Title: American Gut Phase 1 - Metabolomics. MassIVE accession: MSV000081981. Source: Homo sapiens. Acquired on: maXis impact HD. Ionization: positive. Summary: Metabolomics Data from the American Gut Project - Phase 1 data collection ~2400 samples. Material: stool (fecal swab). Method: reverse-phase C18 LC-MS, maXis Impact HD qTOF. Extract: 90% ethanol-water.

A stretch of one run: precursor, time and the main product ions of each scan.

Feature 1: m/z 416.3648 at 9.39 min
85.1009 (33), 119.0869 (21), 122.0723 (38), 123.0786 (30), 135.0809 (28), 137.0585 (21), 149.0973 (20), 150.0656 (171), 151.0741 (892), 152.0781 (141), 163.0750 (23), 164.0814 (57), 165.0902 (26), 173.0939 (31), 177.0901 (71), 191.1063 (154), 192.1086 (36), 205.1229 (64), 323.9218 (19), 373.3005 (22), 414.3767 (32), 416.3642 (999)

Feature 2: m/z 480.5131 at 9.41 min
98.9841 (34), 168.0743 (37), 198.1863 (154), 201.1152 (37), 225.0431 (36), 227.1959 (47), 228.2308 (47), 247.2382 (31), 256.2615 (141), 267.1694 (33), 284.2443 (47), 306.2265 (41), 308.1717 (33), 387.3320 (49), 407.8216 (41), 421.1906 (68), 422.2370 (49), 426.6834 (41), 433.3717 (33), 477.4821 (40), 478.4175 (41), 480.5162 (999)

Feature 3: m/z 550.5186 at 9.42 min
108.0859 (118), 211.2107 (164), 215.1778 (140), 238.0939 (118), 240.2680 (194), 252.2653 (279), 253.2139 (461), 254.2859 (203), 264.2665 (999), 265.2687 (118), 266.2849 (580), 270.2793 (689), 284.2943 (468), 288.2856 (243), 518.4948 (170), 532.4647 (137), 532.5107 (823), 533.5123 (291), 536.5024 (850), 548.3746 (179), 548.5016 (149), 550.5236 (638)

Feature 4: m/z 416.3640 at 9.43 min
123.0780 (27), 135.0808 (13), 150.0675 (99), 151.0746 (612), 152.0794 (76), 164.0814 (24), 165.0882 (19), 177.0892 (39), 178.0958 (13), 191.1057 (107), 192.1099 (34), 205.1219 (43), 219.1372 (12), 373.3087 (15), 416.3643 (999)

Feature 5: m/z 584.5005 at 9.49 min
83.0872 (32), 135.0781 (36), 137.0828 (42), 137.1310 (57), 159.1153 (32), 185.1132 (38), 186.9614 (32), 229.1866 (31), 243.9508 (35), 277.2440 (35), 285.9488 (60), 310.2803 (42), 310.3100 (36), 313.2904 (46), 487.4426 (34), 557.4343 (37), 558.0194 (95), 564.5361 (72), 581.4284 (32), 582.2971 (59), 582.3631 (61), 584.5036 (999)

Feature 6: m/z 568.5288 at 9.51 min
264.2682 (252), 265.2650 (109), 266.2827 (334), 267.2313 (208), 282.2781 (485), 283.2793 (117), 284.2599 (186), 284.2943 (254), 285.2997 (141), 299.3055 (91), 308.2953 (90), 310.3068 (220), 311.3254 (106), 327.3402 (100), 532.5164 (181), 547.5134 (112), 550.5198 (999), 551.5213 (475), 552.5251 (140), 565.5669 (316), 566.5729 (241), 568.5326 (999)

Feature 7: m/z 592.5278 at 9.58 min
85.1034 (93), 117.0883 (88), 137.1114 (76), 175.1351 (91), 203.1069 (76), 210.0865 (105), 221.0912 (96), 234.0622 (71), 309.3236 (68), 310.3122 (153), 313.2728 (82), 318.2788 (85), 339.2943 (91), 556.0195 (99), 571.5297 (91), 572.5239 (96), 589.3856 (190), 589.5277 (221), 590.3826 (91), 590.4999 (498), 590.5897 (79), 592.5323 (999)

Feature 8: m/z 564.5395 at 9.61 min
253.2120 (106), 254.2865 (76), 262.2513 (203), 263.2537 (106), 264.2698 (999), 265.2705 (124), 266.2834 (417), 267.2292 (275), 280.2632 (97), 282.2754 (310), 283.2770 (81), 284.2918 (533), 310.3023 (125), 526.4937 (65), 544.5063 (558), 545.5153 (201), 546.5211 (580), 547.5304 (108), 550.5202 (590), 561.3228 (315), 562.3278 (163), 564.5356 (401)

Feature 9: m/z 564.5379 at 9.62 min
81.0695 (72), 252.2694 (174), 254.2840 (84), 262.2545 (190), 264.2672 (999), 265.2668 (245), 266.2840 (274), 267.2297 (139), 280.2608 (102), 282.2789 (284), 283.2756 (79), 284.2932 (454), 310.3151 (139), 528.5125 (70), 544.5112 (776), 545.5099 (283), 546.5229 (646), 547.5270 (256), 550.5228 (332), 561.3234 (181), 562.3287 (125), 564.5366 (546)

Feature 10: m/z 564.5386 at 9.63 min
252.2674 (67), 253.2153 (71), 254.2819 (135), 262.2498 (149), 263.2349 (68), 264.2684 (999), 265.2692 (268), 266.2829 (234), 267.2292 (121), 280.2635 (121), 282.2845 (188), 284.2923 (273), 310.3083 (190), 526.5084 (127), 544.5100 (578), 545.5128 (170), 546.5222 (253), 547.5231 (70), 550.5161 (268), 561.3238 (148), 562.3184 (89), 564.5331 (365)

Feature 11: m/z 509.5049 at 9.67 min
135.1157 (99), 177.0784 (99), 191.1782 (105), 205.1091 (117), 225.2384 (117), 226.2137 (147), 227.2244 (99), 253.2670 (93), 254.2467 (624), 272.2751 (132), 281.2905 (291), 282.2780 (735), 283.2787 (147), 299.3035 (240), 310.3041 (150), 342.1688 (75), 480.4725 (105), 506.3836 (165), 506.4233 (87), 506.4810 (72), 507.2918 (129), 509.5056 (999)

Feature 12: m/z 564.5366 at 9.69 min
109.1039 (41), 147.1182 (39), 252.2686 (43), 254.2807 (82), 264.2674 (153), 265.2760 (68), 266.2833 (300), 267.2836 (93), 282.2802 (154), 284.2940 (586), 285.2955 (106), 302.3053 (142), 310.3182 (72), 544.5077 (121), 545.5160 (79), 546.5240 (891), 547.5311 (325), 548.5335 (48), 550.5239 (53), 561.3334 (161), 562.3300 (122), 564.5374 (999)

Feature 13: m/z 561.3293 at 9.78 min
124.0853 (64), 125.0991 (77), 180.1059 (40), 264.2689 (141), 266.2804 (43), 276.2623 (40), 282.2782 (130), 283.0484 (40), 284.2916 (143), 310.3118 (66), 319.1583 (74), 381.0709 (48), 419.9928 (40), 515.3306 (53), 516.3223 (96), 544.4991 (53), 546.5211 (148), 547.5379 (77), 558.5281 (51), 559.3804 (623), 559.5220 (75), 561.3218 (999)

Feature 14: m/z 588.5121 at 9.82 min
119.0858 (164), 124.0871 (124), 167.1438 (128), 177.1312 (120), 207.2133 (120), 263.2614 (120), 264.2687 (999), 265.2752 (252), 282.2793 (317), 474.4261 (124), 485.4019 (128), 489.4039 (120), 558.0258 (179), 568.5585 (135), 570.5272 (664), 571.5337 (190), 572.5411 (419), 573.5566 (295), 585.4913 (149), 585.5659 (361), 586.0394 (149), 588.5073 (714)

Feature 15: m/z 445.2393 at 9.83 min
140.0454 (50), 143.0857 (42), 149.1234 (35), 163.0797 (35), 165.0896 (87), 193.0836 (34), 231.1344 (27), 239.1207 (57), 249.1796 (39), 287.2704 (45), 291.2361 (54), 307.3038 (59), 313.1001 (50), 392.6620 (72), 399.2017 (29), 401.3924 (52), 416.9679 (30), 429.0851 (40), 443.3363 (180), 445.2392 (999)

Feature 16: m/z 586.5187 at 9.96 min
184.1317 (42), 185.1310 (39), 203.1773 (63), 211.1867 (42), 268.2635 (38), 280.2977 (125), 284.2950 (40), 298.3137 (213), 299.3202 (53), 340.2838 (53), 359.2278 (46), 446.4075 (38), 513.4802 (51), 548.5454 (105), 566.5522 (281), 567.5546 (225), 569.4797 (89), 583.3811 (41), 583.4702 (163), 584.4547 (61), 584.5653 (472), 586.5158 (999)

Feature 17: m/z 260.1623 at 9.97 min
110.1398 (36), 127.1142 (31), 147.0663 (31), 175.0610 (371), 176.0671 (22), 177.0725 (43), 188.0712 (27), 189.0748 (31), 218.1061 (26), 258.1552 (49), 260.1639 (999)

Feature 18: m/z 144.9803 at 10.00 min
121.9462 (46), 121.9663 (999), 122.9638 (54), 131.9599 (154), 144.9812 (230)

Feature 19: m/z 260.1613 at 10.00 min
147.0427 (29), 172.0732 (30), 175.0608 (152), 176.0675 (90), 188.0656 (97), 189.0779 (32), 200.1068 (30), 212.7496 (35), 228.1448 (40), 231.1155 (31), 258.2741 (38), 260.1634 (999)

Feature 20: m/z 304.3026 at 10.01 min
80.0487 (666), 85.1001 (318), 159.1148 (348), 302.1607 (333), 302.1951 (409), 302.3086 (999)

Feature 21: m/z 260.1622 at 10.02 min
146.0558 (22), 147.0668 (63), 161.0419 (37), 172.1161 (41), 175.0610 (251), 176.0626 (44), 188.0657 (91), 200.1126 (45), 260.1658 (999)

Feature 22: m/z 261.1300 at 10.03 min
175.0679 (126), 176.0618 (204), 177.0617 (58), 188.0654 (53), 189.0392 (58), 189.0802 (108), 253.8583 (88), 259.1689 (63), 261.1304 (999)

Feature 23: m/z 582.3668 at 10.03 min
168.0733 (451), 241.9889 (366), 253.2012 (609), 255.2400 (524), 256.2649 (341), 258.1491 (390), 282.2773 (366), 283.1682 (341), 297.2101 (341), 298.3135 (999), 310.3029 (317), 323.1264 (487), 465.4864 (305), 521.3011 (341), 532.5422 (305), 559.3745 (487), 564.5301 (573), 565.5447 (439), 566.5428 (512), 567.5754 (341), 579.3360 (341), 582.3658 (840)

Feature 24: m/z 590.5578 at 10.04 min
123.0852 (96), 137.1320 (87), 201.1149 (78), 217.1593 (78), 263.2548 (96), 264.2696 (671), 266.2822 (78), 279.2377 (87), 280.2913 (117), 290.2765 (138), 292.2997 (403), 305.2483 (156), 310.3089 (87), 312.3302 (78), 505.1537 (78), 569.4827 (114), 572.5408 (430), 573.5410 (193), 587.5320 (999), 588.3843 (310), 588.5189 (334), 588.8825 (105)

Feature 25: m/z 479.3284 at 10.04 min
98.9839 (337), 116.9936 (121), 175.1187 (130), 224.1426 (89), 267.1777 (115), 311.1365 (204), 409.2703 (54), 435.3429 (64), 436.3520 (70), 439.0247 (57), 477.2874 (121), 479.3250 (999)

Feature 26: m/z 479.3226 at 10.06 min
98.9833 (144), 101.0624 (97), 124.9290 (58), 142.9444 (83), 187.0368 (77), 200.2008 (80), 217.0789 (47), 267.1567 (91), 284.2055 (52), 311.1362 (44), 385.6794 (47), 385.8258 (61), 388.8033 (58), 390.1494 (50), 436.3576 (52), 476.4180 (102), 477.1129 (66), 477.3105 (58), 477.3999 (77), 479.3259 (999)

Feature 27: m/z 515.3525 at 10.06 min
256.2786 (39), 295.1698 (65), 426.7894 (35), 440.2636 (39), 450.2089 (50), 469.3078 (150), 473.3462 (35), 496.4545 (46), 512.4443 (33), 512.4920 (89), 513.3356 (68), 513.4166 (31), 513.4664 (31), 513.5446 (33), 515.3578 (999)

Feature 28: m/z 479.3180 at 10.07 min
98.9514 (69), 98.9851 (132), 112.0827 (99), 116.0780 (80), 124.9389 (86), 140.1336 (47), 219.1351 (50), 242.2805 (75), 290.2499 (63), 311.1454 (91), 322.2512 (75), 325.1308 (72), 419.3088 (52), 431.3440 (72), 437.3620 (58), 442.6981 (61), 451.0038 (55), 461.4051 (88), 477.3113 (55), 479.3203 (999)

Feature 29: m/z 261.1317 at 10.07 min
83.8700 (124), 107.0718 (155), 118.0604 (149), 134.0771 (105), 137.1294 (155), 146.0627 (285), 155.0250 (112), 158.0581 (143), 174.0559 (180), 175.0606 (788), 176.0715 (254), 186.8811 (211), 188.0794 (211), 189.0885 (242), 261.1283 (999)

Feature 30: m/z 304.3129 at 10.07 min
80.0494 (999), 85.0997 (510), 287.1781 (652), 302.1001 (428), 302.3088 (999)

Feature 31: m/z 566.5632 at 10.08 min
90.9764 (50), 252.2636 (139), 254.2832 (52), 264.2681 (843), 265.2752 (137), 281.2607 (61), 282.2794 (189), 283.2665 (82), 284.2936 (246), 299.3050 (61), 310.3144 (69), 528.5103 (52), 530.5301 (86), 546.4678 (73), 546.5254 (999), 547.5226 (344), 548.5325 (432), 549.5434 (116), 563.3345 (98), 563.3857 (60), 563.5389 (93), 564.3820 (86)

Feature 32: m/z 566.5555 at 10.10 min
264.2691 (412), 265.2658 (94), 265.2824 (100), 266.2808 (182), 267.2871 (204), 281.3135 (82), 282.2772 (124), 284.2948 (260), 285.2972 (202), 302.3041 (154), 303.3135 (86), 508.5173 (116), 546.4807 (80), 546.5241 (390), 547.5269 (342), 548.5392 (653), 549.5482 (316), 550.5582 (82), 563.3297 (124), 563.5103 (82), 564.3740 (136), 566.5522 (999)

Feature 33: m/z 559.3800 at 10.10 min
124.0902 (137), 139.0729 (109), 224.0655 (73), 252.9732 (70), 262.0207 (61), 264.2513 (73), 302.2275 (70), 311.2957 (70), 340.7589 (70), 391.0406 (56), 401.2085 (67), 421.3307 (92), 457.2910 (134), 473.2548 (67), 494.4056 (64), 499.2487 (64), 515.3204 (145), 538.5540 (67), 556.4516 (73), 556.5356 (73), 557.4218 (78), 559.3793 (999)

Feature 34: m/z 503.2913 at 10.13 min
97.1018 (490), 130.0843 (418), 181.0704 (472), 331.1054 (472), 354.2265 (327), 369.2261 (508), 379.1895 (454), 399.2525 (617), 415.2305 (291), 417.4087 (400), 442.2159 (327), 447.2591 (291), 457.2678 (727), 458.2746 (999), 496.4931 (309), 500.3550 (418), 501.3307 (926), 501.3740 (654)

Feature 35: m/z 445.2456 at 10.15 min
82.9444 (69), 165.0890 (66), 171.1422 (102), 187.0392 (74), 299.1463 (118), 341.1883 (49), 358.1874 (66), 368.3381 (49), 381.9374 (47), 399.2453 (305), 401.2477 (58), 442.2494 (60), 443.2975 (340), 443.3363 (104), 443.3755 (44), 445.2392 (999)

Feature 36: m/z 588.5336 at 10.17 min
125.0994 (699), 135.1122 (500), 177.1633 (479), 243.9406 (639), 275.1007 (540), 284.2591 (540), 295.2846 (500), 308.3074 (479), 356.3434 (479), 381.1996 (479), 538.0057 (459), 552.3668 (500), 571.4542 (519), 571.4915 (819), 572.5282 (999), 572.5643 (619), 584.3495 (479), 585.4049 (500), 585.4918 (599), 586.0468 (739), 586.0937 (619), 586.4988 (559)

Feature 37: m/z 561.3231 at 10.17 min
93.0710 (44), 124.0879 (66), 171.1366 (60), 194.1184 (44), 195.1400 (72), 212.2485 (68), 254.2854 (48), 278.2861 (50), 299.3101 (54), 322.9803 (48), 391.0206 (79), 410.8497 (64), 468.9780 (50), 515.3237 (166), 516.3211 (93), 541.3907 (44), 546.5476 (52), 558.4057 (58), 559.2821 (50), 559.3827 (819), 559.5090 (116), 561.3256 (999)

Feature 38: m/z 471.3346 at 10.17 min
95.0838 (27), 228.2020 (33), 295.2602 (37), 333.3473 (27), 426.2874 (70), 427.2806 (45), 466.2512 (47), 468.3262 (35), 468.4848 (54), 468.5474 (35), 468.9845 (35), 469.2258 (40), 469.2968 (30), 471.3327 (999)

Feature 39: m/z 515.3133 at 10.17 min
119.0083 (654), 203.1711 (896), 264.1750 (654), 265.1950 (689), 274.1682 (896), 299.2586 (964), 327.2011 (724), 445.1541 (964), 445.2400 (758), 512.1433 (586), 512.4905 (724), 513.3530 (999), 513.4058 (964), 513.4928 (689)

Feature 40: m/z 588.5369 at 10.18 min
81.0318 (91), 87.0444 (69), 105.0421 (84), 120.0872 (76), 137.0958 (62), 192.1018 (59), 264.2646 (133), 283.2559 (57), 290.2872 (49), 291.3109 (59), 383.0103 (54), 393.2082 (52), 444.3673 (69), 567.5669 (52), 572.5184 (76), 572.5507 (84), 574.5569 (57), 585.4911 (74), 586.0391 (72), 586.3967 (131), 586.5270 (81), 588.5380 (999)

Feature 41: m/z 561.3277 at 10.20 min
131.0909 (38), 158.9631 (42), 221.1824 (58), 284.2930 (38), 324.2185 (42), 383.1500 (31), 399.2428 (35), 463.0365 (35), 469.3166 (33), 503.2920 (40), 512.4409 (37), 515.3163 (104), 523.5237 (33), 542.3482 (33), 542.4436 (44), 552.9380 (77), 553.9388 (35), 554.3491 (37), 558.4790 (38), 559.3797 (999), 559.5396 (40), 561.3239 (783)

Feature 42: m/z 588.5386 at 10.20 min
109.0997 (104), 119.0831 (86), 145.0811 (69), 195.1259 (72), 206.1394 (72), 209.1012 (81), 265.2711 (69), 283.2611 (170), 339.2801 (86), 354.9744 (66), 364.3391 (66), 447.4173 (69), 459.3964 (83), 488.3949 (66), 505.4214 (119), 571.5436 (101), 573.5359 (66), 585.4127 (191), 585.5016 (78), 586.5006 (75), 586.9125 (107), 588.5379 (999)

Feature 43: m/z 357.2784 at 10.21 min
109.1011 (397), 119.0888 (650), 123.1131 (317), 135.1161 (444), 147.1146 (825), 149.1321 (999), 161.1266 (412), 163.1505 (714), 187.1484 (539), 201.1619 (841), 217.1939 (381), 223.1656 (333), 229.1942 (254), 235.1752 (698), 257.2192 (650), 261.1956 (571), 277.1717 (682), 322.9249 (491), 338.3518 (476), 339.2605 (428), 355.2454 (729), 355.2879 (951)

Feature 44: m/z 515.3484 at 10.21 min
137.0546 (382), 207.1863 (680), 311.1249 (467), 439.3600 (553), 469.2868 (446), 471.7566 (446), 473.2714 (467), 479.3380 (510), 494.3546 (467), 501.5133 (999), 512.4885 (956), 513.0513 (574), 513.2528 (743), 513.3882 (850), 513.4937 (786)

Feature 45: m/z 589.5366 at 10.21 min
95.0798 (124), 163.1485 (109), 283.2595 (178), 285.2888 (138), 289.1810 (163), 296.1923 (124), 307.2554 (124), 311.2906 (203), 431.3481 (94), 459.4244 (114), 489.3773 (153), 543.3568 (124), 544.4504 (99), 547.1061 (114), 557.5580 (163), 561.5046 (143), 572.5488 (99), 574.5736 (134), 579.3987 (99), 587.4950 (242), 587.5400 (999), 589.5282 (603)

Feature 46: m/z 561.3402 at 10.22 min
85.0974 (58), 90.9732 (73), 138.1250 (68), 146.0440 (81), 165.0889 (102), 182.1405 (52), 254.2868 (60), 266.2819 (223), 278.2785 (63), 282.2811 (110), 329.1672 (97), 399.2446 (123), 457.2733 (71), 515.3221 (165), 518.4331 (60), 555.0391 (60), 558.4095 (66), 558.4505 (76), 559.2202 (55), 559.3854 (999), 559.4427 (181), 559.5200 (370)

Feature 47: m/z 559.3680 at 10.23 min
95.0875 (811), 124.0879 (458), 125.0887 (374), 151.0981 (541), 175.8975 (729), 186.1258 (520), 227.1204 (562), 283.2625 (811), 291.2200 (500), 399.2420 (458), 401.2126 (479), 427.2776 (395), 515.3174 (999), 515.3843 (458), 543.3517 (374), 544.4813 (520), 556.3888 (708), 556.4335 (395), 556.4865 (395), 557.2425 (811), 557.3665 (770), 557.5374 (666)

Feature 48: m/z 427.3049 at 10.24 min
131.0868 (65), 165.0884 (80), 191.1057 (68), 407.3252 (88), 424.4527 (56), 425.3208 (68), 427.3024 (999)

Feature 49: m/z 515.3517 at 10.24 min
115.9635 (35), 128.1029 (46), 142.0196 (49), 220.1702 (30), 283.2686 (81), 325.0188 (54), 401.3693 (42), 410.0348 (37), 427.1271 (65), 457.3290 (47), 470.3095 (56), 497.4131 (35), 512.3962 (39), 512.5154 (46), 513.1178 (32), 513.2554 (42), 513.3375 (114), 513.4042 (77), 513.4506 (37), 513.4822 (39), 513.5224 (56), 515.3522 (999)

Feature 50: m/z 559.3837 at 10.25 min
87.0424 (65), 124.0896 (46), 141.1078 (41), 171.0777 (70), 181.1564 (35), 183.0636 (87), 203.1300 (61), 209.1128 (81), 266.2824 (50), 280.2623 (61), 379.3082 (50), 408.3364 (55), 457.2647 (111), 473.2700 (50), 513.3314 (39), 514.3626 (39), 515.3217 (164), 516.3043 (46), 541.3160 (59), 557.3683 (87), 557.4210 (96), 559.3755 (999)

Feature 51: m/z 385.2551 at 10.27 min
80.9483 (263), 89.0570 (201), 95.0898 (294), 132.9835 (155), 215.1129 (155), 268.2988 (201), 280.2700 (263), 325.3271 (201), 341.1880 (635), 383.1417 (178), 383.2737 (999), 383.3459 (132), 385.2564 (921)

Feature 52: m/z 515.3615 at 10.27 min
88.0482 (397), 130.0791 (218), 133.0767 (333), 195.0567 (256), 242.1483 (474), 256.2648 (704), 427.3911 (231), 431.3553 (410), 469.3265 (589), 473.2599 (243), 512.4382 (256), 512.5177 (525), 513.3265 (269), 513.3821 (999), 513.5163 (397)

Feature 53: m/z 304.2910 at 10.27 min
80.0481 (999), 254.2772 (228), 302.3061 (333)

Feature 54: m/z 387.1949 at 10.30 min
225.1118 (76), 285.1627 (69), 295.1875 (66), 300.1290 (56), 301.1514 (72), 341.1900 (319), 385.1844 (53), 385.2550 (444), 387.2001 (999)

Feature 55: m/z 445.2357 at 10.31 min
341.2037 (57), 353.2332 (50), 394.9898 (47), 399.2344 (81), 429.3088 (50), 441.9810 (47), 443.2618 (138), 443.3035 (123), 443.3329 (206), 445.2409 (999)

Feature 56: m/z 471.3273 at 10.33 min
158.9662 (119), 197.1275 (93), 213.1064 (81), 273.1076 (133), 283.1722 (72), 288.1699 (70), 348.2302 (70), 404.9756 (61), 426.2933 (96), 468.4137 (52), 469.2630 (127), 469.2998 (72), 469.4483 (101), 471.3241 (999)

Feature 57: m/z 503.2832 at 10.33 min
87.0425 (24), 336.9802 (25), 399.2384 (25), 457.2849 (147), 500.3551 (37), 501.3389 (105), 503.2835 (999)

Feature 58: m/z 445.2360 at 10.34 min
179.0679 (31), 223.0544 (36), 277.1402 (50), 300.2571 (25), 341.1868 (37), 359.2861 (25), 367.2330 (37), 399.2324 (97), 400.2372 (34), 416.8045 (55), 442.4246 (45), 443.2661 (41), 443.3466 (115), 445.2391 (999)

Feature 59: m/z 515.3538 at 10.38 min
84.0429 (104), 95.0851 (43), 109.1017 (63), 117.0897 (53), 179.0927 (106), 218.0580 (75), 250.0952 (65), 261.1621 (43), 277.8484 (120), 304.9594 (79), 308.1891 (87), 322.7746 (58), 411.2754 (43), 462.3214 (55), 469.3072 (144), 479.3234 (48), 501.5213 (77), 512.3514 (63), 512.4542 (41), 512.9823 (53), 513.1798 (53), 515.3510 (999)

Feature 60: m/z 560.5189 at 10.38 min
119.0729 (72), 155.0688 (104), 161.1290 (88), 163.1463 (78), 193.1549 (72), 194.1757 (75), 205.2002 (75), 225.1080 (94), 264.2656 (182), 282.2771 (351), 283.2589 (75), 355.2464 (81), 473.2716 (114), 513.3851 (114), 515.3193 (241), 519.0147 (107), 536.3498 (94), 557.3846 (81), 558.3938 (104), 558.5521 (72), 558.7881 (107), 560.5172 (999)
